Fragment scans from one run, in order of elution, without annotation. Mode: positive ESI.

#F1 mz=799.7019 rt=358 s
184.0734	100
185.0771	15
240.8552	5
243.9479	5
283.0118	5
305.1207	4
340.7814	4
494.7612	6
524.6374	4
552.8563	7
653.4305	4
658.5132	4
722.4034	5
795.6331	5
795.6678	5
797.4064	5

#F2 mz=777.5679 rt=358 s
80.9457	8
86.0962	6
184.0717	100
209.0729	5
255.9315	7
284.8132	7
304.9333	10
331.0998	10
355.0705	7
376.8767	6
381.8435	12
451.3413	10
461.7054	8
556.4139	8
567.9943	8
570.1139	6
570.7846	8
597.6963	6
600.6613	7
606.0405	6
611.2537	10
617.1940	9
633.5683	8
693.6373	10
718.5418	7
720.3160	8
746.0599	8
756.0605	9
756.6191	6
773.6619	14
774.5541	7
774.6685	26
775.2526	7
775.6298	7
775.6929	10
777.5638	19

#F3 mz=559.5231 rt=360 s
82.9457	12
191.0174	6
238.8660	5
242.8464	8
244.1184	8
253.1041	11
255.8582	10
256.8233	5
261.8991	8
335.0714	8
342.7713	13
357.0322	8
407.7723	13
448.9704	6
454.2550	5
462.4583	7
496.4075	5
499.2697	5
503.4638	9
506.3058	8
539.3964	5
540.3007	8
557.4387	5
559.5225	100

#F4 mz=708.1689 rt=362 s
85.1031	14
147.0732	10
165.1110	12
197.0147	7
233.0431	8
236.9901	7
241.0411	11
279.0026	7
280.8928	7
286.0104	11
300.8098	10
319.1513	12
325.2714	9
330.9755	8
331.1303	8
339.0994	10
342.7670	8
357.0403	7
372.8274	12
382.3063	8
398.8423	12
414.7154	8
447.1186	8
454.9531	12
477.2293	8
489.1552	7
506.3561	12
521.2742	8
541.1433	8
553.2791	8
633.6335	7
651.5413	7
660.4799	8
672.5537	8
705.4526	14
708.1650	100

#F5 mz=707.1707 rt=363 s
80.9496	1
123.0411	1
131.0678	1
158.9657	1
167.0516	1
191.9010	1
204.0867	1
223.0650	3
254.8265	1
267.0004	1
274.2718	1
286.0057	1
297.0584	1
300.0564	1
346.9501	1
357.0639	2
358.0625	1
361.0424	1
369.9409	1
371.1073	4
373.1019	3
374.1028	2
391.1046	1
398.9501	1
404.7729	1
431.0832	1
443.3156	1
447.1246	2
517.2449	1
607.5626	1
629.5502	1
644.0120	3
653.5932	1
657.0407	1
705.5660	1
707.1716	100

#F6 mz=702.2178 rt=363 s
149.0420	15
207.0287	18
216.0990	12
223.0599	49
266.9985	19
281.0474	37
285.0081	22
286.9937	12
297.0799	23
298.0866	12
299.0579	53
299.0892	14
301.0585	13
340.8690	11
341.0195	51
343.0164	24
355.0688	99
356.0802	21
357.0636	38
359.0244	27
360.0292	24
371.0977	100
372.1028	37
373.0968	25
389.1189	20
429.0887	41
430.0929	24
431.0894	23
445.1213	42
446.1230	28
449.1053	16
504.1077	15
568.2563	13
609.5532	12
644.0129	13
700.6708	11

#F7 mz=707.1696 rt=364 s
80.9480	1
92.0618	1
149.0667	1
175.1131	1
208.8894	1
223.0634	2
223.8896	1
256.8241	1
286.0255	1
291.2267	1
294.8957	1
297.0814	2
299.0727	1
300.0604	1
333.8128	1
342.0233	1
355.0753	3
356.0717	1
357.0663	2
358.0826	1
361.0272	1
371.0977	2
372.0971	1
373.0965	2
373.7039	1
374.0946	2
381.0058	1
397.7790	1
429.0851	1
430.7885	1
431.0736	1
447.1170	1
450.0971	1
471.0541	1
644.0051	1
707.1707	100

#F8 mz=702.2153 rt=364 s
207.0283	13
223.0626	47
224.0618	16
225.0432	10
250.9630	12
266.9958	16
267.9963	16
268.9697	10
269.9969	9
281.0512	37
297.0799	24
299.0641	17
339.2231	9
341.0172	27
342.0193	11
355.0674	100
356.0692	43
357.0694	14
359.0261	29
360.0224	8
361.0295	13
371.1010	85
372.1057	41
373.0728	17
373.1025	26
429.0902	63
430.0934	24
431.0864	17
445.1222	52
446.1097	17
447.1156	19
448.1089	9
520.9271	9
616.6066	10
664.5040	8
667.1929	14

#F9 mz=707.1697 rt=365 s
80.9476	3
82.9446	2
167.0550	3
184.8848	2
185.0786	2
209.0265	4
224.0634	2
244.0342	2
254.8176	2
268.9985	2
281.0449	2
284.8146	2
297.0808	2
343.0203	2
355.0625	2
371.0979	2
372.0993	2
373.0949	3
403.3094	2
429.0891	4
430.6935	2
431.0994	3
445.1131	2
447.1186	5
464.7013	2
503.2267	2
520.5355	2
612.8956	2
622.1266	2
647.5610	3
663.2699	2
683.8868	2
687.8097	2
693.3690	2
704.5126	3
707.1709	100

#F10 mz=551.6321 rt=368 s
77.9260	6
80.9488	11
163.0023	6
184.0628	8
191.9000	9
232.0978	7
254.8303	8
257.8454	9
261.0414	10
277.2930	14
279.2743	7
280.2608	9
282.2758	23
283.2768	8
295.2664	15
296.2607	20
297.2931	8
298.3454	19
300.7820	13
325.1526	9
333.7184	7
342.7532	7
386.0934	10
400.7255	8
405.3034	6
465.5270	14
468.8600	8
485.2337	8
494.8095	6
507.9492	10
533.4567	9
543.6099	8
547.2153	7
549.4756	9
550.0167	7
551.6320	100

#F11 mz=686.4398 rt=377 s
80.9498	10
136.0455	10
190.9014	13
210.8891	10
213.0324	7
216.9194	13
223.8768	10
244.8362	7
253.1039	9
255.8637	11
274.9883	10
281.1065	16
292.8168	12
295.8975	7
358.7695	9
381.2944	10
384.7166	12
390.7847	9
401.1840	9
420.8850	11
452.8307	10
516.0714	14
519.2244	14
521.3064	7
548.9502	16
589.2081	8
594.4375	7
596.7325	9
603.0490	11
627.9295	12
651.2044	8
683.4731	9
683.5658	9
684.2873	8
684.3694	8
686.4357	100

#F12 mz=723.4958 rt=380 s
551.3240	17
607.3994	7
608.3889	10
663.4605	12
664.4611	17
685.4383	100
685.5380	4
686.4360	43
687.4515	7
721.5045	5

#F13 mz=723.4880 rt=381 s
495.2629	6
496.2687	7
551.3226	14
607.3865	8
663.4452	8
664.4626	11
685.4369	100
686.4464	28

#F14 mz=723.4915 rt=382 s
383.1381	5
495.2632	6
551.3226	13
552.3300	5
607.3932	10
663.4559	18
664.4606	11
665.4620	5
685.4344	100
686.4399	35
687.4468	8

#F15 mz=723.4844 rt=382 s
495.2671	4
551.3320	7
607.3920	8
663.4523	28
664.4554	11
685.4355	100
686.4401	23

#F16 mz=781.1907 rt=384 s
115.0830	4
124.0849	12
153.0870	4
177.0913	6
184.0676	7
185.0717	4
224.0653	6
225.0383	4
249.1142	5
285.0060	4
302.0667	4
321.9247	6
323.2580	4
342.0103	5
342.7494	4
355.0753	6
356.0645	10
357.0627	11
374.0859	5
382.8933	4
385.7798	4
389.1100	4
429.0959	4
437.1971	4
445.1305	6
446.1340	5
448.1262	4
462.7780	4
475.5060	4
499.9209	4
509.4585	6
521.6027	4
616.8920	5
685.4287	4
713.8626	4
781.1876	100

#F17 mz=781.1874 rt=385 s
114.0629	2
223.0632	2
227.0683	2
268.9783	2
270.8747	2
281.0475	2
297.0832	3
298.0825	2
299.0634	4
301.0630	3
336.7709	2
341.0164	2
355.0758	6
355.2368	2
356.0266	2
356.0749	2
357.0679	3
359.0357	3
362.0227	2
365.0267	2
371.0990	7
372.1004	4
373.1021	4
374.0991	5
430.0893	3
431.0877	4
445.1165	3
446.1229	5
447.1248	5
503.1069	2
504.1182	2
559.1140	2
607.3830	3
663.4384	2
776.4682	2
781.1885	100

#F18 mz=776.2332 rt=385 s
113.0710	7
116.1071	14
170.0609	7
184.0707	27
223.0627	37
225.0430	13
258.8168	7
266.9967	34
281.0504	24
282.0518	11
285.0132	25
297.0850	13
299.0574	50
300.0578	15
315.0824	12
341.0183	27
342.0205	9
344.0081	7
355.0669	100
357.0669	23
359.0278	13
371.1018	73
372.0983	40
373.0930	16
415.0336	9
429.0909	47
430.0853	18
445.1180	51
446.1165	28
447.1124	9
503.0748	9
503.1151	15
505.1052	11
611.3234	8
738.3931	7
773.6506	16

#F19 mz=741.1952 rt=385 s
80.9454	10
146.9408	10
149.0416	20
217.9181	10
221.0861	21
225.0409	12
239.0885	29
240.0917	13
281.0504	54
283.0523	11
285.0030	11
287.0039	11
299.0600	100
300.0568	33
313.1253	14
341.0164	17
355.0638	10
356.0727	23
359.0391	35
361.0070	12
363.7890	12
384.7572	12
414.9742	10
415.0391	33
417.0372	16
429.0832	22
430.1001	10
431.0800	21
433.3111	11
503.1050	19
504.5372	10
524.0218	17
641.6628	12
685.4312	18
686.4164	11
686.4462	13

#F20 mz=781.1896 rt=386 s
80.9492	1
117.1123	1
124.0877	2
184.0709	1
223.0610	4
240.9279	1
268.9955	2
288.7917	1
297.0790	1
299.0616	1
300.0618	2
301.0625	1
302.0664	1
341.0159	2
355.0673	5
356.0692	4
357.0637	4
371.1033	5
372.1018	8
373.1031	4
374.0938	3
429.0891	1
430.0826	3
431.0800	2
433.0876	1
445.1117	1
446.1255	2
447.1105	2
448.1181	2
506.1100	2
519.1064	1
607.3726	1
746.6776	1
750.3306	1
779.2506	1
781.1887	100

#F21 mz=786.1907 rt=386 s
124.0846	14
125.0853	4
184.0721	52
444.8449	5
782.1897	71
782.7886	5
783.1877	100
784.1898	65

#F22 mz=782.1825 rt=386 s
123.0911	6
124.0850	4
125.0898	5
129.9876	3
162.9022	3
184.0707	5
223.0613	6
268.8502	3
289.0656	4
301.8423	4
355.0667	6
356.0768	3
361.1691	3
372.0616	3
373.0987	12
383.9152	3
433.0860	3
446.1054	5
449.0822	3
505.1162	4
519.9889	3
551.1918	3
566.8027	3
567.6896	3
581.4594	3
605.4163	3
607.3967	7
663.5574	3
664.4830	4
665.5751	3
721.5040	3
737.9861	3
745.9147	5
757.3589	3
765.7932	3
782.1871	100

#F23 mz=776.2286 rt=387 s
114.0648	19
184.0371	17
184.0749	53
186.0776	14
225.0646	11
256.2593	19
266.9951	14
281.0489	28
297.0757	41
299.0640	21
301.0542	23
326.7300	11
342.7640	21
355.0711	62
357.0705	18
367.4077	11
371.0994	100
371.1411	12
372.0934	16
372.7487	13
373.0938	17
400.7347	16
416.7277	13
416.7706	18
429.0797	18
430.0844	24
445.1210	40
447.6646	12
495.2708	13
506.0960	17
520.1234	11
584.9059	15
604.1370	12
642.2325	16
772.6166	13
773.6590	52

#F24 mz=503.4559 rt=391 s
80.9489	34
148.9785	9
184.8793	12
191.0272	6
196.8612	12
198.8579	12
204.9903	9
206.8934	8
242.9911	11
256.7945	10
271.8625	10
279.1608	10
284.8189	14
292.9088	7
301.1434	13
309.2032	9
314.1243	6
331.1573	12
337.8705	11
352.7995	7
358.7567	6
370.3492	9
371.1827	8
372.1639	10
382.2868	7
389.9751	7
396.8660	11
403.1036	8
407.1568	7
416.1509	6
419.0769	8
445.2885	7
482.3744	7
501.1677	8
501.3723	20
503.4589	100

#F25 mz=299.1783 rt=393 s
82.9464	5
123.0778	13
141.1277	12
181.9534	7
240.9680	6
257.2545	10
272.1171	6
299.1805	100

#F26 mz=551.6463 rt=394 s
80.9466	100
90.9775	40
140.9617	23
190.8995	40
191.9020	48
196.8655	27
206.8903	70
238.0202	39
239.0965	27
259.1325	35
273.8573	31
277.1625	37
282.2799	40
298.3403	40
298.3615	38
298.9503	40
323.2291	54
334.2140	35
342.7758	23
351.0031	48
353.2559	37
380.7234	26
385.8442	27
415.0887	33
417.3348	36
419.8107	33
425.2233	40
426.8056	30
428.7382	25
488.7814	30
489.2957	27
501.4745	44
513.4114	29
546.8049	33
548.6163	29
549.3773	61

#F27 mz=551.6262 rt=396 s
96.9217	8
172.9770	9
187.8967	7
190.9059	9
244.0815	7
254.8340	10
293.8593	11
295.2777	7
299.3497	6
322.9612	8
334.7543	4
334.9753	6
351.6949	10
372.9550	4
419.1741	6
438.2060	7
447.2270	11
448.9453	8
480.9917	6
486.6854	8
525.0842	6
549.3768	7
549.9072	4
551.6325	100

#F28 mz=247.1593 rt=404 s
80.9463	11
90.9739	5
106.9433	5
124.0862	100
125.0900	9
129.9422	4
151.9697	6
189.1047	5
205.9229	5
206.1400	8

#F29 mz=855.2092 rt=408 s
184.0740	3
207.0296	3
208.8875	4
217.0378	8
218.9085	4
223.0584	7
237.0756	3
268.9899	6
280.0536	4
281.0520	3
282.0489	4
310.9447	4
355.0689	4
356.0719	6
357.0629	8
359.0331	3
371.0996	6
372.0993	4
373.0888	3
375.0971	4
400.8246	4
405.8664	4
431.0051	3
431.0869	5
445.1237	3
448.1270	6
518.6867	4
536.8176	4
537.1631	3
556.5931	3
639.7912	3
658.8218	3
664.3267	4
697.8600	4
814.0427	4
855.2049	100

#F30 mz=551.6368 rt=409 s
134.9995	8
140.9024	7
162.0228	7
175.1086	6
180.8905	17
184.8963	8
190.9166	9
219.1344	6
227.1283	6
252.0056	7
252.9002	5
261.1774	5
269.8394	6
282.2868	8
283.2655	8
298.3467	5
302.9095	4
310.9277	5
311.2938	8
314.3695	5
323.1140	4
337.0857	8
343.9493	4
348.7309	5
362.9669	4
381.2825	4
391.0057	6
425.0017	4
433.7394	5
446.8524	6
466.7123	6
513.4130	8
548.4431	4
551.6345	100

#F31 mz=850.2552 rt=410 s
87.0535	14
167.0555	14
206.8945	14
225.0380	36
281.0539	23
285.0260	17
297.0838	29
297.7766	15
299.0587	20
301.0502	16
341.0217	33
342.9833	14
355.0726	100
356.0733	28
357.0657	21
359.0264	27
360.0510	14
371.1003	74
372.1060	28
373.1041	17
415.0273	24
429.0950	26
437.8719	14
444.9977	14
445.1306	32
446.1431	13
447.1102	18
448.1096	13
533.0012	22
555.1315	18
614.8333	14
685.4352	14
736.9348	13
737.6032	19
815.2451	14
848.6171	14

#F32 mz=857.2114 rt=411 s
291.8835	7
314.7778	4
356.0602	6
359.0627	4
538.7332	4
714.1301	5
823.7900	5
855.1239	5
855.2065	100
857.2081	70

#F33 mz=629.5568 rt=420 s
80.9483	28
82.9452	18
107.9642	11
137.0617	6
148.9859	6
196.8649	6
198.8642	16
206.8972	16
207.1190	8
218.9293	7
223.0617	7
254.8233	10
256.8125	6
264.8484	7
266.8500	9
271.2183	6
281.8386	6
283.8306	8
283.9409	6
293.8727	8
316.7722	6
334.8345	6
343.7942	7
371.1038	19
396.1314	6
397.7561	7
403.3267	6
458.6977	6
461.1625	7
461.8543	6
491.0494	6
506.9558	7
558.6946	8
625.8669	6
627.5381	12
629.5591	100

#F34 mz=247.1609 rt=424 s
80.9460	9
124.0850	100
125.0858	4
148.0841	15
164.9592	5
165.1108	8
204.9940	6
233.8631	5
235.8843	5
247.1611	8

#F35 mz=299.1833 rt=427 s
82.9442	10
90.9768	7
180.8461	8
184.8771	7
195.9517	6
230.9870	12
233.9409	8
252.8901	5
256.1137	8
297.0984	8
299.1824	100

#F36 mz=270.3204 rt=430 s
186.2308	97
244.9868	100
254.2450	76

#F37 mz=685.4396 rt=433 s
196.8603	6
197.9964	9
212.1003	6
222.0733	7
235.9097	5
253.1395	7
256.8142	7
256.8346	5
262.9415	7
297.1013	8
333.0000	7
341.0116	6
354.8927	8
359.0120	7
360.0196	6
394.7897	9
397.1593	6
413.7492	6
421.7882	6
425.1338	6
429.9590	6
431.0126	5
437.1744	8
450.8819	6
492.8908	6
509.9580	7
517.3511	5
547.0108	6
561.6400	6
562.3945	7
569.0168	6
643.0090	8
644.9822	6
682.8469	5
683.4374	6
685.4321	100

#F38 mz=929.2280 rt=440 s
133.9796	10
146.9167	12
208.8906	12
223.0635	17
225.0369	12
242.8498	11
245.9427	14
282.0580	13
286.0083	25
297.0918	15
299.0666	12
309.8625	11
317.9005	11
341.0165	20
357.0641	11
358.1371	14
371.0991	17
379.8145	10
383.0073	18
398.7208	12
431.1013	19
446.1291	15
493.0055	12
498.0448	12
510.7987	12
519.1323	11
536.8047	11
555.6893	10
567.2321	14
694.9303	11
722.6265	12
793.8525	14
794.7600	14
846.8966	12
879.3577	11
929.2227	100

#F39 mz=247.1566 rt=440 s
124.0862	100
125.0919	7
165.1126	9

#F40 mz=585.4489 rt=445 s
133.9713	31
151.0832	25
157.0005	21
184.8850	57
192.9175	34
192.9733	30
200.9514	67
208.8901	17
216.9229	40
259.0428	22
272.9753	28
278.8740	25
288.8392	31
294.9421	25
317.8986	23
321.1442	25
345.7237	25
386.1841	16
467.6865	23
474.9135	34
500.9817	30
501.7935	33
514.7980	21
515.7650	32
516.1202	23
525.3097	25
585.4443	100

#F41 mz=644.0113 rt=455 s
208.9738	6
224.1053	7
231.8188	5
248.9102	3
258.8297	3
290.9771	6
295.3167	4
306.8090	4
314.7892	4
315.8053	11
318.8372	5
323.9407	3
397.2184	3
400.8473	7
426.2841	4
486.7321	5
501.9683	4
539.2484	5
577.2451	6
582.7281	6
589.8226	4
596.7834	3
641.5936	5
644.0107	100

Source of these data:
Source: Homo sapiens
MS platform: maXis
Project: DrugMetabolism
